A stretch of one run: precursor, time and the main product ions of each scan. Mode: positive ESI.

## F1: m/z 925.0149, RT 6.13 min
m/z (Th),I(rel)
923.0259,0.34
922.0109,1.00
887.0347,0.09
880.5932,0.09
876.8809,0.12
863.0148,0.10
841.2146,0.09
838.9964,0.10
832.0782,0.09
813.0424,0.12
812.9348,0.10
801.4588,0.10
800.9355,0.11
799.6590,0.09
787.9315,0.08
750.8210,0.09
703.0579,0.09
692.0118,0.10
634.9895,0.09
602.5596,0.08
590.2583,0.09
491.2686,0.10
473.2752,0.10
473.2449,0.09
454.1125,0.11
433.8994,0.12
401.2906,0.12
371.3217,0.09
371.2374,0.12
364.9447,0.12
346.2155,0.08
338.2943,0.09
338.2687,0.12
337.2760,0.41
336.1342,0.10
291.2078,0.13

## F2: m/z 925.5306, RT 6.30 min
m/z (Th),I(rel)
923.0098,0.55
922.1298,0.13
922.0121,1.00
921.3597,0.14
888.3658,0.11
862.2603,0.11
856.2818,0.12
811.6304,0.13
793.9960,0.12
741.8702,0.13
740.1387,0.11
716.0986,0.12
706.0432,0.10
680.3677,0.12
656.8174,0.10
646.0261,0.10
632.0416,0.10
566.9675,0.10
514.2249,0.12
473.2745,0.10
461.1921,0.12
437.1927,0.12
423.1915,0.10
411.0045,0.10
379.1609,0.10
344.1542,0.12
338.2792,0.12
337.3402,0.12
337.2751,0.14
336.1255,0.12
325.2023,0.11
319.9328,0.11
221.0502,0.14
156.0751,0.15
143.1216,0.17
136.0739,0.12

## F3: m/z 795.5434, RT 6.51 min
m/z (Th),I(rel)
795.5399,1.00
732.0049,0.12
718.3441,0.12
711.1431,0.10
707.1624,0.10
693.4486,0.14
660.1014,0.15
651.0571,0.11
619.0201,0.12
594.7468,0.11
588.1577,0.11
565.9684,0.10
548.9880,0.12
519.3622,0.11
505.1366,0.14
499.2476,0.11
496.9850,0.09
471.1874,0.09
466.3842,0.12
457.1364,0.09
451.1085,0.13
449.1390,0.10
434.9712,0.09
387.0586,0.10
357.1396,0.10
340.2889,0.11
336.1178,0.10
307.1872,0.09
276.9058,0.09
253.9752,0.11
252.9593,0.12
248.9098,0.12
228.9722,0.10
201.0994,0.12
117.0948,0.11
113.9668,0.13

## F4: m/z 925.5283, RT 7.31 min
m/z (Th),I(rel)
924.0140,0.15
923.1345,0.10
923.0018,0.31
922.0111,0.51
885.0156,0.11
814.8163,0.08
645.2735,0.08
641.7689,0.08
599.7563,0.09
589.9387,0.09
581.1698,0.09
537.3928,0.11
524.7132,0.10
482.1463,0.11
442.2531,0.10
441.8644,0.10
420.3094,0.11
393.2038,0.10
384.1355,0.12
371.1564,0.08
364.1661,0.08
361.1151,0.09
349.8381,0.10
339.0255,0.09
338.2768,0.20
337.2755,1.00
336.2495,0.08
283.2568,0.11
229.1260,0.10
216.9670,0.09
202.1130,0.10
189.1664,0.09
129.1296,0.11
114.0561,0.11
105.0755,0.11
102.0553,0.10

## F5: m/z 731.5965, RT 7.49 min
m/z (Th),I(rel)
728.4929,0.08
697.4914,0.09
682.5005,0.05
675.9677,0.06
642.9780,0.06
640.1031,0.05
616.0768,0.05
590.5569,0.07
589.5960,0.07
586.2558,0.06
566.1868,0.05
561.4149,0.06
547.3459,0.06
538.1995,0.08
526.9650,0.06
489.2125,0.05
466.9346,0.07
449.0133,0.06
440.7661,0.08
424.3537,0.09
420.9251,0.05
419.2628,0.09
389.1072,0.06
373.1467,0.07
342.3092,0.10
337.2855,0.06
333.1547,0.06
235.1834,0.07
197.0833,0.07
197.0275,0.07
184.0735,1.00
156.1869,0.09
138.0544,0.08
130.0846,0.09
87.0465,0.19
85.1028,0.10

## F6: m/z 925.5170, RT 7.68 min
m/z (Th),I(rel)
923.5569,0.11
923.1340,0.12
923.0192,0.21
922.9589,0.11
922.1390,0.11
922.0118,1.00
908.4981,0.10
843.8439,0.09
808.5779,0.12
717.0240,0.12
715.8907,0.11
697.4857,0.14
594.0446,0.12
577.0364,0.13
554.4045,0.09
474.2543,0.17
473.2684,0.12
471.1058,0.11
468.9467,0.09
413.2036,0.10
367.2641,0.12
357.0317,0.15
351.2336,0.14
339.2927,0.11
338.2763,0.20
337.2765,0.58
320.9610,0.13
314.2479,0.09
291.0953,0.09
286.1344,0.12
247.0413,0.19
243.0800,0.12
192.0645,0.10
145.0088,0.13
113.1049,0.11
109.0989,0.14

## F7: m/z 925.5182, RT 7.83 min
m/z (Th),I(rel)
924.0135,0.10
922.1856,0.11
922.0159,0.48
921.4713,0.11
895.1618,0.10
857.2235,0.10
828.4962,0.11
793.4967,0.09
663.3128,0.10
662.4536,0.10
593.0176,0.12
574.1699,0.10
553.2224,0.11
474.9360,0.13
474.2691,0.11
473.1529,0.10
427.2081,0.12
416.8968,0.10
338.2716,0.33
337.2708,1.00
335.2620,0.10
301.2689,0.09
301.1482,0.10
300.1486,0.09
298.9204,0.09
294.1010,0.14
291.2138,0.10
288.1452,0.11
279.2760,0.14
251.1227,0.10
204.0816,0.14
174.9535,0.13
162.0439,0.10
155.0114,0.12
129.9416,0.13
98.0253,0.11

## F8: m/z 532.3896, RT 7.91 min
m/z (Th),I(rel)
529.7980,0.83
510.3242,0.59
507.0110,0.88
495.1812,0.56
486.8148,0.57
473.2831,0.67
473.0150,0.88
471.2571,0.56
470.3557,0.55
459.2987,0.71
451.0289,0.64
434.3502,0.68
419.3482,0.57
357.7534,0.59
348.2486,0.67
332.2373,0.55
312.9421,0.80
304.9411,0.55
301.1450,0.69
292.2089,0.72
249.1203,0.72
248.8130,0.55
247.0602,0.77
245.2326,0.69
244.0977,0.73
241.0358,0.75
231.9601,0.53
224.9090,0.67
193.1405,0.61
190.1218,0.88
177.1454,0.65
157.1273,0.85
151.0012,0.92
143.0170,1.00
117.0906,0.87
115.0177,0.67

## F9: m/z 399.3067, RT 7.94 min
m/z (Th),I(rel)
399.3084,1.00
382.4156,0.11
337.2017,0.08
322.2090,0.06
302.7375,0.05
228.2333,0.08
172.0344,0.07
167.0417,0.12
164.9263,0.12
152.0608,0.10
135.1157,0.11

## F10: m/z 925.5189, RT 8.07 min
m/z (Th),I(rel)
923.0079,0.09
922.0161,0.39
903.8192,0.10
884.3475,0.10
808.5753,0.08
764.9990,0.08
681.8047,0.08
663.2777,0.12
650.8095,0.09
645.2776,0.09
528.9838,0.08
475.7990,0.08
474.2689,0.11
433.2158,0.09
412.7999,0.08
401.0591,0.08
395.9045,0.07
370.7965,0.09
343.2182,0.09
340.3040,0.09
339.2730,0.15
338.9522,0.08
338.2812,0.18
337.2715,1.00
337.1030,0.11
336.8329,0.11
327.1949,0.08
311.2494,0.12
279.9744,0.08
277.1742,0.08
263.2423,0.11
248.9384,0.12
212.0440,0.13
204.0620,0.12
197.1251,0.09
191.1950,0.09

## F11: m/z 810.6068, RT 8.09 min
m/z (Th),I(rel)
809.0843,0.09
808.5784,0.12
747.5120,0.12
703.4207,0.10
690.0253,0.09
668.5974,0.10
652.1288,0.15
629.5605,0.10
600.9254,0.09
582.4022,0.10
578.5086,0.09
560.1440,0.09
552.5531,0.10
550.5317,0.12
539.8704,0.13
531.2724,0.09
505.3073,0.09
497.9258,0.14
476.2242,0.11
444.1280,0.13
425.2798,0.15
423.3921,0.15
419.1489,0.12
391.3141,0.09
383.2673,0.13
372.9625,0.12
370.8426,0.10
274.1050,0.10
208.0055,0.09
186.0843,0.12
184.1289,0.14
184.1073,0.17
184.0741,1.00
170.9670,0.10
146.9833,0.12
130.1458,0.10

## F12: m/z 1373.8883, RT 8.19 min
m/z (Th),I(rel)
1371.1016,0.08
1261.4746,0.08
1234.7815,0.06
1085.3140,0.07
796.6006,0.11
785.5809,0.05
688.8177,0.05
685.6389,0.07
684.6517,0.05
684.6139,0.12
682.6285,0.12
672.2499,0.10
667.5988,0.06
607.1967,0.09
583.2884,0.10
537.3729,0.10
531.4313,0.05
528.1924,0.08
437.1832,0.10
388.9886,0.09
381.2996,0.06
371.2704,0.08
367.1446,0.20
366.1409,1.00
366.0909,0.12
366.0225,0.10
325.1190,0.06
204.0837,0.12
192.0420,0.08
186.0726,0.08
166.9051,0.09
147.0118,0.09
144.0634,0.11
140.0723,0.12
126.0577,0.12
115.8675,0.07

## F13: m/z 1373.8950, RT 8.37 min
m/z (Th),I(rel)
1354.8792,0.05
1238.8534,0.08
1140.7411,0.05
1070.8794,0.05
1007.7507,0.07
896.7514,0.07
888.9407,0.05
779.5605,0.07
711.2184,0.07
685.6875,0.05
684.6494,0.08
682.6543,0.09
674.4696,0.11
661.9422,0.11
545.1252,0.14
507.2080,0.08
481.3347,0.07
469.6739,0.05
376.0668,0.07
368.9882,0.06
368.3966,0.05
368.1458,0.19
367.1413,0.50
366.1908,0.06
366.1368,1.00
366.0539,0.11
365.8828,0.11
336.3151,0.06
259.2923,0.12
204.0875,0.16
186.0762,0.12
184.0749,0.12
144.0625,0.11

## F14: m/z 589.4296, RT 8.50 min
m/z (Th),I(rel)
589.4337,1.00
587.5469,0.15
587.4175,0.08
554.2369,0.07
532.9923,0.12
530.0964,0.10
529.6383,0.14
526.6324,0.06
524.9413,0.07
473.3181,0.07
461.3505,0.08
443.3243,0.09
442.8264,0.07
399.2621,0.07
384.2566,0.07
353.2711,0.10
337.1069,0.12
310.3105,0.10
309.1281,0.10
306.2166,0.07
273.1187,0.11
203.0440,0.09
135.0048,0.05

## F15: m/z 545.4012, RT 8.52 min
m/z (Th),I(rel)
545.4034,1.00
540.7444,0.11
529.2454,0.07
528.4819,0.13
493.0680,0.07
485.3343,0.11
457.0699,0.08
436.1176,0.07
406.3478,0.09
402.1552,0.13
383.3651,0.12
329.2085,0.10
319.9724,0.06
313.1360,0.11
295.9182,0.10
292.9302,0.09
291.2384,0.09
285.3018,0.09
284.8688,0.08
281.2969,0.10
277.1449,0.12
267.1402,0.08
248.8698,0.11
242.8450,0.09
234.8943,0.07
227.0489,0.11
210.0575,0.08
194.8824,0.06
189.8481,0.06
170.0665,0.13
153.0898,0.13
151.0088,0.05
138.0242,0.12
123.1249,0.08

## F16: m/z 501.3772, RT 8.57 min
m/z (Th),I(rel)
501.3755,1.00
497.6866,0.04
492.0397,0.09
474.7811,0.08
465.0341,0.05
445.3524,0.07
441.2926,0.04
412.8003,0.04
397.2350,0.07
384.7946,0.04
383.2598,0.09
373.1172,0.05
358.7207,0.07
353.3160,0.10
348.3232,0.07
272.9973,0.07
255.2382,0.07
232.0179,0.06
177.0107,0.04
142.9506,0.09

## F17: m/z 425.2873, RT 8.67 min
m/z (Th),I(rel)
425.2838,1.00
380.3806,0.38
355.2307,0.26
345.8152,0.21
344.1943,0.20
341.2393,0.17
324.3349,0.36
301.1377,0.29
288.0540,0.24
270.7253,0.26
260.2254,0.25
232.9023,0.27
180.9996,0.38
174.0108,0.28
159.1193,0.28
137.0889,0.28
109.0635,0.27

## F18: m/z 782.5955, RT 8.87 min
m/z (Th),I(rel)
725.6949,0.07
725.4861,0.06
722.5455,0.07
694.4131,0.06
683.5656,0.06
642.5884,0.11
641.5773,0.18
639.5781,0.07
638.5551,0.07
515.3300,0.06
477.7957,0.06
461.1367,0.06
415.1781,0.06
391.2983,0.08
371.1641,0.06
359.2477,0.07
357.3062,0.06
355.2763,0.07
354.2018,0.07
353.3343,0.06
351.2412,0.07
337.3439,0.07
281.0898,0.08
242.8447,0.06
237.8921,0.07
227.1324,0.07
206.1316,0.06
184.1042,0.10
184.0744,1.00
170.9982,0.11
150.1329,0.08
146.9858,0.09
127.1449,0.07
125.0045,0.11
97.1065,0.08
80.9462,0.07

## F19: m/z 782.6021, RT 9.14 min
m/z (Th),I(rel)
781.0267,0.07
779.5548,0.08
779.3721,0.07
778.5682,0.07
721.5616,0.07
643.6166,0.09
641.5999,0.14
639.5585,0.18
598.5498,0.10
597.4901,0.08
585.1063,0.08
577.5337,0.07
576.4976,0.09
516.3234,0.07
457.2860,0.07
456.8653,0.08
452.9943,0.07
426.3012,0.10
391.3024,0.15
390.3003,0.07
371.3826,0.08
343.0526,0.07
329.0061,0.07
266.8443,0.07
264.2658,0.08
259.1336,0.07
247.2478,0.07
238.1068,0.08
191.1759,0.10
184.0733,1.00
183.2076,0.11
165.1638,0.09
165.0259,0.09
155.9560,0.07
146.9785,0.15
107.0840,0.09

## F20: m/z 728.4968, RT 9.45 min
m/z (Th),I(rel)
728.4900,0.40
726.4689,0.12
687.4528,0.17
686.4517,0.31
685.5189,0.11
685.4343,0.97
670.4287,0.14
665.6300,0.11
591.5334,0.11
590.5427,0.11
589.6231,0.12
589.5530,0.28
549.5342,0.14
468.3434,0.12
466.3637,0.14
462.2899,0.13
440.8164,0.11
390.8386,0.11
390.2768,0.23
369.3474,0.13
361.3080,0.11
337.2735,0.10
335.8197,0.10
313.2764,0.10
291.2177,0.12
273.1937,0.12
233.1698,0.16
218.8275,0.10
215.1468,0.13
188.0991,0.17
185.0752,0.24
184.0720,1.00
175.1300,0.12
137.1008,0.11
117.0922,0.13
101.0977,0.12

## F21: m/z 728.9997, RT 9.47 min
m/z (Th),I(rel)
728.9936,0.24
688.4426,0.07
687.4315,0.11
686.5883,0.09
686.4445,0.16
685.4339,0.33
640.5971,0.06
617.0650,0.07
592.5498,0.08
591.5381,0.08
589.5396,0.06
587.5347,0.08
487.3245,0.07
446.2761,0.07
411.2793,0.06
391.3225,0.08
361.2781,0.06
349.2292,0.07
340.2899,0.07
339.2789,0.08
291.2112,0.15
284.8218,0.06
273.2504,0.09
273.1913,0.08
271.0172,0.06
233.1730,0.10
215.1413,0.10
186.1116,0.07
185.0690,0.08
184.0739,1.00
175.1486,0.06
175.1296,0.06
169.1201,0.07
157.1126,0.06
139.0326,0.07
117.0887,0.16

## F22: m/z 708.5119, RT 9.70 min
m/z (Th),I(rel)
705.4446,0.21
665.4651,0.16
664.4611,0.24
663.4500,0.66
646.7087,0.11
640.1437,0.12
626.0840,0.11
610.7158,0.12
608.3867,0.31
607.9630,0.11
607.3896,1.00
569.0476,0.11
566.5087,0.12
553.3245,0.15
552.4411,0.12
552.3301,0.35
551.3302,0.88
541.1738,0.11
533.1573,0.11
518.3761,0.14
496.2732,0.26
495.5733,0.11
495.2672,0.32
495.0999,0.13
437.2054,0.13
396.9298,0.11
353.2597,0.14
313.2658,0.11
301.2107,0.12
223.0527,0.14
204.0876,0.11
187.0781,0.13
184.0723,0.45
179.1247,0.12
116.9939,0.12
101.0957,0.14

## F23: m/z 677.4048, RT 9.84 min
m/z (Th),I(rel)
677.4078,0.47
664.4465,0.18
663.4547,0.49
662.5250,0.08
636.9985,0.08
636.6624,0.08
631.4346,0.08
631.4018,0.08
608.3942,0.26
607.5107,0.12
607.4722,0.11
607.3910,1.00
552.3239,0.18
551.3246,0.73
544.3547,0.09
537.5383,0.12
537.4922,0.12
496.2728,0.08
495.2588,0.39
494.7899,0.11
451.5312,0.09
439.2094,0.25
409.1527,0.12
398.9756,0.08
363.2372,0.10
348.2299,0.09
335.1458,0.08
326.1959,0.08
318.6788,0.07
313.2669,0.09
307.1805,0.08
221.1594,0.09
208.8948,0.08
197.0525,0.12
184.0640,0.10
95.1051,0.10

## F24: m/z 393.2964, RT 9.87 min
m/z (Th),I(rel)
373.1884,0.08
352.2473,0.13
287.1404,0.09
265.2551,0.10
164.9132,0.08
153.0918,0.13
151.1354,0.11
151.0327,0.07
150.0258,0.16
149.0230,1.00
145.1021,0.13
134.0960,0.12
133.0943,0.10
121.0285,0.11
107.0879,0.10
105.9022,0.09
104.0468,0.05
72.0431,0.07
58.9316,0.08

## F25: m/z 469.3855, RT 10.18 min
m/z (Th),I(rel)
469.3833,1.00
467.3687,0.08
431.2819,0.06
426.2150,0.07
425.3332,0.06
421.3985,0.05
411.9766,0.06
399.1864,0.05
394.0756,0.10
389.8959,0.05
284.8114,0.06
282.2709,0.05
258.9001,0.07
231.0287,0.04
205.1169,0.08
200.9504,0.06
185.1116,0.04
184.8866,0.04
165.0795,0.05
149.0656,0.05
80.9534,0.05

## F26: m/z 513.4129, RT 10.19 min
m/z (Th),I(rel)
513.4139,1.00
511.4364,0.11
492.1761,0.09
473.1017,0.08
453.7859,0.08
431.2530,0.08
411.2708,0.07
405.1741,0.07
386.3831,0.10
381.8041,0.07
365.8221,0.07
363.7908,0.12
359.7453,0.07
343.8183,0.07
343.1281,0.07
319.8050,0.07
318.8015,0.09
308.8100,0.07
303.6825,0.07
302.9659,0.07
302.0738,0.08
298.9690,0.09
296.9034,0.08
292.8108,0.07
287.8286,0.07
283.2971,0.07
267.1269,0.08
256.2549,0.08
249.0731,0.08
239.2155,0.09
191.1759,0.08
179.0742,0.08
176.0704,0.08
147.1207,0.07
142.9458,0.08
101.0618,0.08

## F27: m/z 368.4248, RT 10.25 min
m/z (Th),I(rel)
368.4221,1.00
366.7505,0.03
365.1343,0.07
352.3859,0.05
349.3253,0.07
326.3148,0.07
325.3279,0.04
325.1380,0.04
324.3246,0.19
324.2676,0.04
323.1053,0.04
307.9409,0.07
290.8481,0.07
268.9690,0.07
240.9712,0.04
221.2188,0.04
195.9326,0.05
184.8907,0.05
184.0750,0.06
174.9906,0.06
152.9913,0.06
149.1336,0.06
134.0917,0.06
114.1327,0.05
111.0448,0.07
97.1066,0.05
92.0860,0.07

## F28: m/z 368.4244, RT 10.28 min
m/z (Th),I(rel)
368.4243,1.00
366.3154,0.07
350.3257,0.06
324.7583,0.03
324.3280,0.20
307.8922,0.05
292.2093,0.06
278.3406,0.04
265.2299,0.06
240.2837,0.07
218.1900,0.08
215.0741,0.04
184.1992,0.09
184.1734,0.05
183.1930,0.15
178.8243,0.03
163.1113,0.05
146.9713,0.08
124.1105,0.07
124.0441,0.03
109.0991,0.07
97.1007,0.05
95.0917,0.08
80.9481,0.06

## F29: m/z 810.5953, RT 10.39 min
m/z (Th),I(rel)
807.4967,0.16
806.5584,0.14
800.5347,0.14
754.1732,0.14
737.4985,0.13
670.6238,0.14
647.3706,0.17
645.5259,0.13
599.0845,0.20
484.9700,0.15
475.2961,0.17
472.2198,0.19
465.0207,0.15
455.2816,0.15
429.2941,0.14
357.9113,0.14
350.2583,0.13
330.3233,0.14
313.2163,0.13
302.2188,0.14
291.2177,0.15
287.9734,0.13
251.0851,0.16
238.9479,0.13
215.1438,0.15
214.9426,0.17
214.1448,0.23
207.9937,0.14
203.1231,0.18
185.1228,0.17
184.0763,1.00
175.1299,0.14
164.8981,0.16
140.0797,0.23
117.0943,0.28
87.0453,0.19

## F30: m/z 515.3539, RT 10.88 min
m/z (Th),I(rel)
515.3544,1.00
513.4158,0.13
513.3372,0.12
512.5043,0.11
469.3138,0.11
457.3410,0.10
446.4012,0.10
444.8066,0.10
428.1539,0.11
422.9952,0.13
399.2854,0.11
381.8073,0.13
355.8834,0.14
354.8184,0.13
318.7958,0.10
312.1653,0.14
309.8131,0.12
308.8063,0.11
285.2677,0.13
283.2675,0.20
274.1839,0.14
270.2548,0.12
268.8123,0.12
263.1598,0.14
256.2665,0.11
230.8201,0.15
204.9061,0.11
193.1321,0.12
184.8878,0.13
181.9504,0.12
173.0081,0.11
163.0019,0.12
138.0146,0.11
121.1147,0.13
104.0064,0.12
91.9772,0.12

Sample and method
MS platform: maXis
Method: C18 reverse phase, ESI positive, maXis impact HD
Run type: pooled QC
Data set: GF vs. SPF Mouse Duodenum
Accession: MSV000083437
